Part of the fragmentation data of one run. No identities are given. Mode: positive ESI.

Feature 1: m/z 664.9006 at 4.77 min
(80.0548) 11
(87.0443) 9
(89.0605) 49
(102.0677) 29
(124.0815) 22
(133.0866) 100
(134.0905) 11
(144.0780) 13
(146.0946) 22
(155.1001) 22
(166.0900) 13
(168.1076) 12
(177.1138) 80
(188.1061) 8
(199.1270) 10
(221.1385) 21
(232.1296) 8
(243.1533) 9

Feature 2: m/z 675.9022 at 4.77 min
(89.0604) 48
(102.0683) 26
(124.0819) 32
(133.0871) 100
(144.0783) 23
(146.0954) 25
(155.0992) 21
(166.0916) 27
(168.1084) 15
(177.1135) 77
(178.1191) 10
(188.1063) 18
(199.1270) 18
(210.1180) 19
(221.1405) 21
(232.1285) 9
(254.1451) 12
(265.1688) 9

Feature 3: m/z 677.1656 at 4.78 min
(80.0540) 15
(87.0436) 12
(89.0596) 56
(102.0669) 30
(124.0807) 41
(133.0856) 100
(134.0879) 10
(144.0766) 19
(146.0940) 30
(155.0989) 26
(166.0894) 17
(168.1065) 16
(177.1118) 69
(188.1025) 14
(199.1246) 18
(221.1395) 22
(254.1428) 8
(265.1671) 9

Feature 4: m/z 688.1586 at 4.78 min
(87.0429) 11
(89.0595) 61
(102.0673) 24
(124.0801) 32
(131.0695) 10
(133.0858) 100
(144.0762) 29
(146.0931) 19
(155.0994) 20
(166.0901) 24
(168.1067) 9
(177.1124) 60
(188.1031) 26
(199.1234) 20
(210.1162) 16
(221.1383) 22
(232.1286) 13
(254.1410) 11

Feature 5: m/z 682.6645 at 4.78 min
(87.0440) 11
(89.0592) 43
(102.0674) 12
(124.0805) 28
(131.0705) 9
(133.0860) 100
(144.0766) 26
(146.0932) 24
(155.0981) 15
(166.0900) 37
(177.1121) 64
(188.1029) 27
(199.1240) 9
(210.1162) 19
(221.1381) 24
(232.1297) 14
(254.1421) 12
(265.1649) 10

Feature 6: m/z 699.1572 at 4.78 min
(89.0597) 47
(124.0810) 19
(133.0854) 100
(144.0773) 35
(146.0934) 17
(155.0966) 12
(166.0895) 61
(168.1064) 12
(177.1113) 75
(188.1028) 43
(199.1251) 12
(210.1169) 27
(221.1391) 24
(232.1289) 35
(254.1419) 28
(265.1492) 13
(276.1554) 13
(697.3918) 14

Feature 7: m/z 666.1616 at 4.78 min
(73.0293) 9
(80.0546) 18
(87.0434) 13
(89.0590) 69
(102.0666) 31
(124.0808) 36
(133.0858) 100
(144.0768) 21
(146.0930) 31
(155.0988) 24
(166.0916) 19
(168.1060) 13
(175.0946) 13
(177.1115) 62
(190.1203) 10
(199.1248) 17
(210.1182) 10
(221.1392) 25

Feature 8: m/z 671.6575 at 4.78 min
(80.0536) 14
(87.0436) 18
(89.0594) 36
(102.0671) 29
(124.0788) 32
(133.0861) 100
(144.0774) 29
(146.0944) 20
(155.0990) 30
(166.0898) 21
(175.0934) 20
(177.1114) 76
(188.1044) 26
(199.1246) 16
(210.1152) 24
(221.1376) 25
(232.1270) 16
(265.1652) 18

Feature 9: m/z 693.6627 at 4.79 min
(87.0436) 12
(89.0592) 51
(102.0674) 19
(117.0904) 10
(124.0807) 41
(133.0857) 100
(144.0766) 29
(146.0939) 18
(155.0996) 17
(166.0900) 47
(168.1052) 12
(177.1118) 49
(188.1037) 31
(199.1258) 17
(210.1154) 23
(221.1380) 24
(232.1288) 16
(254.1410) 13

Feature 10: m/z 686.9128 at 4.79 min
(80.0548) 8
(87.0434) 14
(89.0595) 54
(102.0677) 23
(117.0909) 9
(124.0804) 41
(131.0686) 8
(133.0856) 100
(134.0902) 8
(144.0767) 10
(146.0935) 24
(155.0988) 26
(166.0896) 14
(168.1061) 15
(177.1119) 69
(188.1030) 14
(199.1251) 14
(221.1387) 22

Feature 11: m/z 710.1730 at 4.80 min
(87.0441) 11
(89.0593) 50
(102.0678) 12
(117.0909) 13
(124.0805) 34
(133.0855) 100
(144.0767) 19
(146.0933) 16
(155.0990) 19
(166.0907) 23
(177.1118) 70
(188.1023) 12
(199.1248) 18
(210.1184) 15
(221.1374) 33
(232.1296) 11
(254.1427) 11
(265.1646) 10

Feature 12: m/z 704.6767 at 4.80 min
(80.0541) 13
(89.0602) 46
(102.0679) 21
(124.0798) 31
(133.0853) 100
(144.0761) 20
(146.0927) 22
(155.0987) 19
(166.0902) 33
(168.1057) 12
(175.0898) 10
(177.1118) 63
(188.1026) 38
(199.1247) 11
(210.1148) 13
(221.1378) 29
(232.1288) 15
(254.1424) 13

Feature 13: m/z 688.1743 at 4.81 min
(80.0537) 11
(87.0433) 10
(89.0588) 53
(102.0672) 13
(117.0906) 12
(124.0797) 28
(133.0858) 100
(134.0872) 12
(144.0753) 10
(146.0928) 21
(155.0990) 27
(166.0896) 9
(168.1067) 13
(177.1118) 71
(188.1025) 11
(199.1258) 20
(221.1375) 20
(265.1634) 10

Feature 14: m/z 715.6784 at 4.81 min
(87.0438) 15
(89.0594) 55
(102.0680) 20
(124.0801) 33
(133.0853) 100
(144.0761) 33
(146.0932) 24
(155.0995) 21
(166.0894) 33
(168.1077) 14
(177.1114) 54
(188.1028) 33
(199.1248) 13
(210.1156) 22
(221.1368) 25
(232.1281) 16
(243.1499) 12
(254.1441) 13

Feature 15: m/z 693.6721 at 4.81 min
(80.0545) 17
(87.0453) 20
(89.0592) 61
(102.0671) 38
(124.0801) 47
(133.0853) 100
(144.0766) 22
(146.0936) 28
(155.1002) 19
(166.0892) 26
(168.1084) 13
(177.1112) 71
(188.1013) 20
(199.1227) 19
(210.1168) 24
(221.1382) 27
(243.1485) 11
(437.2314) 11

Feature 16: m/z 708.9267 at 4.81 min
(80.0532) 8
(89.0594) 40
(102.0674) 19
(124.0798) 32
(131.0707) 6
(133.0857) 100
(144.0772) 10
(146.0935) 23
(155.0989) 29
(166.0898) 9
(168.1073) 16
(175.0925) 8
(177.1117) 62
(188.1039) 8
(190.1192) 6
(199.1241) 15
(210.1168) 10
(221.1379) 23

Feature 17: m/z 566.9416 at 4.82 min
(58.0417) 7
(73.0282) 35
(80.0546) 25
(87.0437) 16
(89.0592) 100
(90.0631) 7
(102.0672) 46
(117.0917) 9
(124.0804) 39
(131.0692) 6
(133.0854) 100
(134.0893) 8
(144.0769) 23
(146.0937) 18
(166.0909) 13
(177.1116) 44
(221.1375) 10
(525.2894) 8

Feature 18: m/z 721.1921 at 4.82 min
(87.0435) 12
(89.0595) 55
(102.0672) 25
(117.0902) 12
(124.0806) 38
(133.0858) 100
(144.0766) 14
(146.0936) 26
(155.0987) 25
(166.0901) 18
(168.1070) 18
(175.0945) 10
(177.1123) 74
(188.1035) 12
(199.1257) 19
(210.1162) 10
(221.1384) 24
(232.1283) 11

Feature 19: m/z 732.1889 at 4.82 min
(89.0595) 51
(102.0673) 13
(117.0902) 9
(124.0808) 32
(133.0858) 100
(134.0888) 9
(144.0769) 15
(146.0933) 20
(155.0987) 21
(166.0900) 23
(168.1076) 13
(177.1118) 83
(188.1024) 18
(199.1256) 19
(221.1373) 27
(232.1299) 10
(254.1424) 10
(265.1635) 11

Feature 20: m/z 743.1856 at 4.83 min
(89.0596) 44
(102.0674) 12
(124.0806) 17
(133.0858) 100
(144.0768) 30
(146.0932) 18
(155.0986) 22
(166.0897) 38
(175.0948) 10
(177.1122) 74
(188.1034) 43
(210.1163) 27
(221.1363) 26
(232.1303) 22
(243.1511) 10
(254.1431) 19
(265.1633) 19
(741.6694) 13

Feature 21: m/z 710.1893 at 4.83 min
(89.0592) 38
(102.0670) 15
(117.0903) 14
(124.0803) 35
(131.0709) 13
(133.0858) 100
(144.0773) 15
(146.0918) 16
(155.0988) 27
(166.0893) 9
(168.1072) 14
(175.0931) 18
(177.1133) 67
(190.1207) 13
(199.1248) 25
(210.1177) 12
(221.1389) 34
(243.1506) 13

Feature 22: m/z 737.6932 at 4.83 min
(89.0592) 48
(102.0680) 16
(124.0810) 21
(133.0857) 100
(144.0768) 34
(146.0942) 20
(155.0987) 13
(166.0899) 32
(168.1063) 14
(175.0954) 13
(177.1122) 75
(188.1031) 31
(199.1245) 12
(210.1153) 20
(221.1372) 31
(232.1295) 23
(243.1523) 12
(265.1635) 10

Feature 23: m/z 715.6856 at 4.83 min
(80.0543) 13
(89.0593) 64
(102.0675) 44
(117.0901) 18
(124.0800) 48
(133.0862) 100
(144.0757) 28
(146.0930) 31
(155.0977) 23
(166.0894) 26
(175.0959) 18
(177.1111) 54
(188.1029) 29
(199.1253) 18
(210.1166) 21
(221.1367) 34
(232.1292) 10
(265.1655) 11

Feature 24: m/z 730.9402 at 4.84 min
(87.0435) 14
(89.0594) 35
(102.0677) 19
(117.0919) 9
(124.0805) 23
(131.0705) 10
(133.0854) 100
(144.0769) 9
(146.0942) 25
(155.0993) 23
(166.0900) 17
(168.1073) 18
(175.0960) 12
(177.1119) 78
(199.1253) 24
(221.1376) 25
(243.1510) 12
(265.1672) 10

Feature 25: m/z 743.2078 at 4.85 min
(87.0450) 10
(89.0601) 39
(102.0676) 16
(124.0816) 31
(133.0871) 100
(144.0794) 16
(146.0951) 28
(155.1008) 31
(166.0907) 16
(168.1084) 20
(175.0953) 14
(177.1135) 85
(188.1048) 18
(199.1282) 17
(210.1194) 12
(221.1406) 39
(265.1681) 13
(309.1933) 8

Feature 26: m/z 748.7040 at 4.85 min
(89.0600) 50
(102.0683) 19
(117.0929) 10
(124.0815) 28
(133.0863) 100
(144.0781) 21
(146.0957) 24
(155.1006) 21
(166.0921) 34
(175.0946) 9
(177.1137) 61
(188.1050) 26
(210.1179) 11
(221.1390) 29
(232.1317) 19
(243.1548) 11
(265.1658) 14
(276.1574) 9

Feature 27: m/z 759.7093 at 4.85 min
(89.0605) 42
(102.0683) 18
(117.0914) 17
(124.0817) 26
(133.0867) 100
(144.0786) 22
(146.0952) 19
(155.0994) 13
(166.0907) 37
(168.1082) 12
(177.1137) 68
(188.1045) 31
(199.1276) 15
(210.1183) 22
(221.1405) 40
(232.1322) 21
(254.1443) 20
(265.1633) 12

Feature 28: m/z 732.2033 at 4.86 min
(80.0544) 8
(87.0435) 7
(89.0601) 32
(102.0691) 15
(117.0930) 8
(124.0810) 29
(133.0873) 100
(144.0798) 8
(146.0965) 18
(155.1004) 27
(168.1087) 16
(177.1139) 64
(188.1033) 9
(190.1209) 7
(199.1272) 15
(210.1173) 9
(221.1414) 24
(265.1713) 9

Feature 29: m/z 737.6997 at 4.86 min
(89.0603) 36
(102.0695) 20
(124.0823) 39
(131.0732) 13
(133.0871) 100
(144.0777) 25
(146.0950) 50
(155.1008) 44
(166.0916) 17
(168.1086) 27
(175.0964) 16
(177.1147) 73
(188.1061) 40
(210.1163) 26
(221.1412) 14
(254.1461) 14
(265.1687) 19
(644.0188) 32

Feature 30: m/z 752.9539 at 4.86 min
(87.0445) 10
(89.0605) 42
(102.0684) 14
(124.0817) 34
(133.0869) 100
(134.0902) 10
(144.0764) 9
(146.0949) 31
(155.1006) 37
(166.0912) 14
(168.1096) 18
(177.1133) 81
(188.1039) 9
(190.1205) 13
(199.1268) 21
(221.1404) 34
(243.1537) 9
(265.1670) 16

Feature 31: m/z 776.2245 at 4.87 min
(87.0453) 16
(89.0607) 45
(102.0686) 17
(117.0929) 9
(124.0825) 25
(133.0875) 100
(144.0786) 11
(146.0948) 19
(155.1009) 21
(166.0919) 15
(168.1095) 9
(177.1149) 63
(188.1068) 10
(199.1280) 20
(210.1207) 10
(221.1413) 30
(243.1546) 11
(265.1676) 12

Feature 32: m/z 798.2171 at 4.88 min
(89.0607) 61
(124.0820) 30
(133.0876) 100
(144.0790) 21
(155.1012) 24
(166.0932) 29
(175.0930) 15
(177.1149) 77
(188.1053) 31
(199.1273) 29
(210.1189) 27
(221.1406) 45
(232.1333) 33
(243.1551) 14
(254.1469) 18
(265.1694) 16
(765.3839) 15
(798.2141) 53

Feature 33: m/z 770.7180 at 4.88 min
(89.0610) 41
(124.0830) 22
(133.0875) 100
(144.0781) 11
(146.0960) 17
(155.1015) 13
(166.0922) 24
(168.1095) 15
(175.0959) 12
(177.1151) 54
(188.1070) 23
(199.1295) 14
(210.1187) 16
(221.1412) 25
(232.1353) 13
(243.1544) 13
(254.1470) 12
(265.1662) 11

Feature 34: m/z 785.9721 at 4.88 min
(89.0607) 40
(102.0692) 16
(117.0920) 15
(124.0821) 31
(133.0875) 100
(146.0955) 21
(155.1012) 26
(166.0924) 13
(168.1092) 18
(175.0988) 12
(177.1143) 82
(188.1068) 10
(190.1243) 14
(199.1279) 20
(221.1416) 39
(232.1330) 10
(243.1563) 17
(265.1692) 23

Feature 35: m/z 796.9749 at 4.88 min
(89.0613) 31
(102.0688) 13
(117.0929) 12
(124.0819) 24
(133.0875) 100
(144.0792) 9
(146.0954) 21
(155.1007) 22
(166.0926) 10
(168.1095) 18
(175.0993) 9
(177.1140) 63
(188.1064) 10
(199.1286) 20
(221.1411) 38
(243.1546) 11
(254.1458) 9
(265.1677) 12

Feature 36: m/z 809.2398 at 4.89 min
(89.0600) 54
(102.0675) 16
(117.0907) 14
(124.0813) 19
(133.0862) 100
(144.0778) 12
(146.0943) 25
(155.0989) 20
(166.0905) 16
(168.1071) 16
(177.1126) 68
(188.1033) 15
(190.1215) 11
(199.1251) 17
(221.1387) 41
(243.1518) 16
(265.1643) 16
(407.2809) 12

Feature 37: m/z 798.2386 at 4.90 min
(89.0596) 49
(102.0680) 19
(117.0910) 12
(124.0809) 26
(133.0863) 100
(146.0947) 19
(155.0998) 29
(166.0922) 13
(168.1078) 13
(177.1126) 68
(188.1050) 13
(190.1204) 12
(199.1262) 21
(210.1180) 11
(221.1383) 39
(243.1508) 17
(265.1657) 15
(765.3776) 16

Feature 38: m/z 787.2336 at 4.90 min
(87.0441) 14
(89.0603) 42
(102.0680) 21
(117.0914) 12
(124.0815) 17
(131.0694) 15
(133.0857) 100
(146.0947) 22
(155.1000) 19
(166.0900) 12
(168.1062) 14
(175.0963) 10
(177.1121) 54
(188.1055) 13
(199.1268) 20
(221.1407) 27
(243.1521) 14
(265.1656) 17

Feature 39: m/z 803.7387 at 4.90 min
(89.0592) 38
(102.0673) 13
(124.0809) 11
(133.0863) 100
(146.0938) 18
(155.1005) 11
(166.0928) 12
(168.1065) 13
(177.1124) 70
(188.1032) 21
(190.1197) 14
(199.1263) 23
(210.1202) 12
(221.1398) 23
(232.1309) 13
(243.1508) 11
(254.1448) 17
(309.1931) 11

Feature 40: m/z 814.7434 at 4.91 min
(89.0600) 22
(102.0676) 8
(117.0917) 7
(124.0816) 14
(133.0864) 44
(144.0766) 8
(155.0993) 10
(166.0918) 11
(177.1124) 39
(188.1028) 8
(210.1179) 8
(221.1397) 16
(353.2484) 10
(371.2616) 12
(389.2708) 38
(390.2742) 8
(407.2803) 100
(408.2857) 25

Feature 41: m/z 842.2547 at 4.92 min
(87.0434) 12
(89.0591) 32
(117.0903) 9
(124.0801) 11
(133.0850) 100
(146.0936) 19
(155.0988) 17
(166.0900) 9
(168.1055) 9
(175.0963) 10
(177.1117) 67
(190.1188) 9
(199.1245) 20
(221.1378) 34
(232.1265) 9
(243.1500) 16
(265.1641) 19
(309.1895) 12

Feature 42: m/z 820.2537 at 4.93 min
(87.0432) 13
(89.0593) 50
(102.0670) 17
(117.0913) 16
(124.0801) 40
(131.0681) 13
(133.0854) 100
(144.0766) 10
(146.0926) 28
(155.0986) 21
(166.0884) 16
(168.1075) 14
(177.1117) 88
(199.1239) 20
(221.1381) 56
(243.1516) 16
(265.1626) 22
(309.1874) 9

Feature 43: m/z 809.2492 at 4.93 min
(89.0589) 45
(102.0665) 21
(124.0771) 14
(131.0691) 15
(133.0847) 100
(146.0936) 43
(155.0973) 15
(168.1053) 27
(177.1118) 70
(188.1043) 13
(199.1264) 17
(221.1399) 34
(243.1511) 17
(265.1652) 20
(383.1344) 16
(389.2648) 20
(407.2817) 99
(546.1113) 17

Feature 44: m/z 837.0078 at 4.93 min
(89.0593) 42
(117.0920) 14
(124.0803) 20
(131.0706) 12
(133.0862) 100
(146.0934) 25
(155.0991) 23
(166.0913) 24
(168.1052) 19
(177.1120) 79
(188.1032) 20
(190.1197) 18
(199.1263) 27
(221.1381) 25
(243.1497) 16
(265.1638) 15
(309.1867) 13
(429.2606) 26

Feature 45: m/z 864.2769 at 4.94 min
(87.0435) 12
(89.0593) 46
(102.0668) 12
(117.0907) 20
(124.0799) 12
(133.0851) 100
(146.0939) 20
(155.0983) 23
(168.1062) 12
(175.0939) 14
(177.1119) 76
(188.1033) 10
(190.1180) 12
(199.1251) 14
(210.1166) 11
(221.1379) 34
(243.1509) 13
(265.1641) 21

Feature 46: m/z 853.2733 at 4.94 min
(87.0433) 15
(89.0595) 44
(117.0907) 18
(124.0795) 17
(133.0848) 100
(146.0933) 20
(155.0986) 22
(166.0878) 11
(168.1055) 16
(175.0955) 14
(177.1114) 96
(188.1015) 13
(190.1192) 15
(199.1244) 20
(221.1367) 43
(243.1525) 24
(265.1648) 26
(309.1888) 12

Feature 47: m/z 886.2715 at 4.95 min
(87.0432) 16
(89.0589) 52
(117.0892) 19
(124.0802) 23
(133.0851) 100
(146.0930) 22
(155.0988) 36
(166.0902) 23
(168.1074) 25
(177.1119) 98
(188.1006) 23
(199.1245) 25
(210.1154) 18
(219.1207) 17
(221.1369) 60
(254.1410) 16
(265.1642) 24
(309.1888) 20

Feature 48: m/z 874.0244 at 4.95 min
(89.0593) 31
(102.0674) 11
(117.0905) 12
(124.0801) 15
(133.0851) 100
(146.0926) 13
(155.0991) 18
(166.0881) 10
(168.1069) 15
(175.0935) 9
(177.1120) 63
(190.1200) 9
(199.1246) 28
(219.1216) 12
(221.1375) 35
(243.1495) 19
(265.1642) 23
(353.2143) 10

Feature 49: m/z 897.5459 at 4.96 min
(87.0434) 13
(89.0587) 48
(102.0665) 11
(117.0901) 13
(124.0804) 20
(133.0846) 100
(146.0923) 24
(155.0992) 22
(166.0885) 12
(168.1053) 11
(177.1118) 75
(188.1028) 11
(190.1189) 13
(199.1243) 18
(221.1370) 41
(243.1505) 11
(265.1632) 17
(309.1905) 11

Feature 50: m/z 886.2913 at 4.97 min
(87.0422) 11
(89.0592) 30
(117.0902) 13
(124.0792) 15
(133.0850) 100
(146.0917) 13
(155.0971) 18
(175.0939) 12
(177.1112) 70
(188.1037) 12
(199.1246) 32
(212.1321) 11
(219.1217) 9
(221.1363) 43
(243.1497) 17
(265.1615) 14
(309.1888) 10
(353.2203) 10

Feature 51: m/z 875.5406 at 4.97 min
(87.0436) 16
(89.0602) 31
(117.0895) 14
(124.0808) 25
(133.0852) 100
(146.0926) 39
(155.0994) 21
(161.1172) 15
(166.0883) 13
(168.1069) 13
(175.0917) 13
(177.1113) 92
(188.1031) 11
(199.1240) 15
(221.1380) 68
(243.1544) 17
(265.1617) 21
(309.1885) 23

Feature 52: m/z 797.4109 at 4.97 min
(95.0495) 12
(101.1063) 11
(107.0852) 8
(113.0582) 6
(123.0808) 16
(145.0989) 8
(151.0749) 23
(153.0879) 6
(161.0953) 8
(163.1090) 7
(177.0898) 24
(179.1060) 6
(227.1285) 7
(313.1755) 8
(399.1638) 100
(400.1683) 19
(765.3652) 29
(766.3613) 12

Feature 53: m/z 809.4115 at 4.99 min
(95.0842) 13
(107.0833) 16
(123.0788) 23
(137.0930) 15
(145.0986) 15
(147.1143) 16
(151.0728) 100
(153.0876) 16
(163.1103) 52
(173.0911) 15
(179.1018) 35
(191.1041) 25
(297.1769) 17
(315.1874) 13
(399.1617) 51
(400.1620) 18
(791.3701) 30
(792.3779) 18

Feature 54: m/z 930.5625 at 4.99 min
(89.0576) 34
(117.0884) 11
(124.0768) 20
(131.0672) 15
(133.0831) 100
(144.0750) 12
(146.0909) 19
(155.0952) 23
(168.1043) 16
(175.0917) 14
(177.1098) 82
(190.1160) 12
(199.1219) 17
(212.1315) 12
(221.1348) 51
(243.1477) 21
(265.1613) 24
(309.1846) 17

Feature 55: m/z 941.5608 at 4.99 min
(89.0581) 42
(117.0881) 20
(133.0836) 100
(146.0918) 14
(155.0960) 15
(168.1019) 8
(175.0943) 19
(177.1089) 83
(190.1172) 11
(199.1221) 15
(210.1121) 12
(221.1346) 41
(243.1476) 18
(265.1589) 26
(309.1829) 11
(353.2079) 11
(397.2417) 10
(485.2908) 10

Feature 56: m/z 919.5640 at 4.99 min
(87.0413) 10
(89.0574) 47
(117.0883) 14
(124.0774) 16
(131.0669) 11
(133.0834) 100
(146.0897) 14
(155.0968) 12
(168.1028) 13
(175.0938) 10
(177.1082) 69
(199.1213) 23
(219.1175) 11
(221.1336) 36
(232.1296) 9
(243.1473) 25
(265.1593) 12
(309.1829) 9

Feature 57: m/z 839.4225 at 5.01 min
(101.1038) 17
(105.0674) 3
(107.0823) 3
(133.0960) 3
(137.0917) 2
(147.1149) 4
(161.0901) 4
(167.0649) 3
(175.1080) 4
(193.1170) 4
(207.0944) 2
(299.0597) 2
(399.1552) 100
(400.1593) 23
(519.2106) 2
(789.3422) 3
(807.3608) 14
(808.3616) 7

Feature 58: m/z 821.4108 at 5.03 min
(89.0583) 83
(97.0743) 22
(98.0826) 31
(99.0888) 27
(102.0651) 24
(124.0792) 32
(133.0834) 100
(144.0737) 28
(146.0904) 16
(166.0868) 49
(175.0931) 16
(177.1099) 44
(188.1004) 23
(210.1145) 17
(221.1355) 14
(232.1286) 26
(397.1446) 75
(398.1458) 26

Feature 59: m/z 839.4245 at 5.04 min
(89.0570) 12
(101.1041) 7
(124.0766) 9
(133.0849) 10
(144.0769) 7
(175.1043) 6
(177.1091) 23
(193.1194) 9
(199.1237) 7
(206.7729) 8
(210.1125) 12
(232.1272) 11
(235.7992) 8
(399.1603) 100
(400.1633) 13
(419.2204) 7
(807.3592) 18
(808.3768) 11

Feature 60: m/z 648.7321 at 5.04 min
(73.0269) 8
(80.0535) 15
(87.0427) 12
(89.0584) 55
(102.0658) 33
(117.0888) 8
(124.0787) 44
(133.0837) 100
(144.0741) 19
(146.0913) 30
(155.0970) 15
(166.0877) 22
(168.1052) 13
(177.1095) 60
(188.0998) 17
(199.1236) 11
(210.1141) 11
(221.1348) 15

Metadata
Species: Homo sapiens
Instrument: maXis
Preparation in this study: Fecal extracts analysed by C18 reversed-phase UHPLC coupled to a high-resolution Q-Exactive mass spectrometer.
Clinical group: inflammatory bowel disease
Material: feces
Data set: IBD Severity Part 2 Human Samples
Tags: Human, IBD, Fecal, Serum
Repository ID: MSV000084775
